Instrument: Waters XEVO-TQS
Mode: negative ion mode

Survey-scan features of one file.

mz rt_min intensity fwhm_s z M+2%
338.533 3.82 2.5e6 90 - -
211.073 3.87 4.8e6 42 - -
223.108 3.87 2.4e6 13 - -
305.884 3.87 2.0e6 18 - -
151.021 3.91 7.2e6 116 - -
62.219 3.91 3.8e6 53 - -
303.451 3.91 3.2e6 21 - -
294.617 3.91 2.7e6 18 - -
147.179 3.91 2.5e6 50 - -
284.630 3.91 1.9e6 32 - -
141.802 3.91 1.8e6 24 - -
301.467 3.91 1.6e6 18 - -
215.106 3.95 9.7e6 47 - -
206.207 3.95 7.4e6 42 - -
303.644 3.95 3.3e6 18 - -
305.372 3.95 2.6e6 16 - -
365.099 3.95 2.3e6 18 - -
214.978 4.00 1.4e7 21 - -
214.594 4.00 1.1e7 47 - -
212.673 4.00 1.1e7 21 - -
214.402 4.00 9.5e6 21 - -
214.274 4.00 5.9e6 21 - -
150.701 4.00 4.8e6 119 - -
211.137 4.00 4.7e6 40 - -
211.201 4.00 4.7e6 29 - -
207.552 4.00 4.6e6 40 - -
210.689 4.00 3.8e6 42 - -
303.387 4.00 3.8e6 8 - -
200.765 4.00 3.5e6 40 - -
207.296 4.00 3.1e6 11 - -
294.553 4.00 2.9e6 69 - -
211.329 4.00 2.8e6 42 - -
294.745 4.00 2.8e6 21 - -
303.772 4.00 2.7e6 21 - -
305.244 4.00 2.2e6 29 - -
215.298 4.00 2.1e6 29 - -
303.836 4.00 2.0e6 34 - -
301.531 4.00 1.9e6 11 - -
304.604 4.00 1.9e6 13 - -
305.308 4.00 1.8e6 24 - -
304.668 4.00 1.6e6 16 - -
217.347 4.04 8.0e6 13 - -
210.945 4.04 5.4e6 42 - -
211.009 4.04 5.0e6 42 - -
200.829 4.04 4.7e6 34 - -
201.214 4.04 4.7e6 34 - -
305.692 4.04 2.5e6 13 - -
305.052 4.04 2.1e6 37 - -
141.738 4.04 1.6e6 21 - -
200.509 4.09 2.6e6 32 - -
141.930 4.09 1.9e6 21 - -
450.814 4.13 1.4e7 16 - -
450.430 4.13 1.3e7 11 - -
450.750 4.13 1.3e7 11 - -
450.494 4.13 1.3e7 11 - -
450.558 4.13 1.3e7 11 - -
450.622 4.13 1.2e7 13 - -
450.686 4.13 1.0e7 11 - -
450.237 4.13 9.4e6 13 - -
58.442 4.13 7.3e6 87 - -
201.086 4.13 4.7e6 37 - -
336.868 4.13 4.6e6 18 - -
337.188 4.13 4.1e6 8 - -
380.911 4.13 1.9e6 21 - -
201.022 4.17 5.6e6 34 - -
201.150 4.17 4.1e6 37 - -
200.958 4.17 3.8e6 37 - -
299.162 4.17 3.4e6 32 - -
298.714 4.17 3.2e6 34 - -
298.586 4.17 3.1e6 34 - -
174.709 4.17 1.8e6 24 - -
123.747 4.22 1.2e7 58 - -
123.875 4.22 1.1e7 50 - -
212.417 4.22 8.7e6 26 - -
116.448 4.22 7.6e6 126 - -
126.116 4.22 6.7e6 45 - -
208.000 4.22 5.9e6 42 - -
210.881 4.22 5.4e6 34 - -
216.322 4.22 4.7e6 42 - -
207.616 4.22 4.5e6 45 - -
217.411 4.22 3.9e6 34 - -
210.753 4.22 3.9e6 47 - -
210.625 4.22 3.8e6 40 - -
210.817 4.22 3.6e6 32 - -
296.474 4.22 3.2e6 18 - -
299.226 4.22 3.0e6 32 - -
127.717 4.22 2.5e6 42 - -
217.987 4.22 2.2e6 21 - -
206.143 4.26 1.3e7 40 - -
214.466 4.26 1.1e7 26 - -
212.545 4.26 1.1e7 45 - -
205.375 4.26 1.1e7 45 - -
212.353 4.26 8.4e6 26 - -
213.121 4.26 7.5e6 26 - -
303.451 4.26 5.5e6 18 - -
213.185 4.26 5.4e6 18 - -
207.744 4.26 4.9e6 40 - -
207.424 4.26 4.2e6 37 - -
200.894 4.26 4.0e6 32 - -
210.561 4.26 3.6e6 40 - -
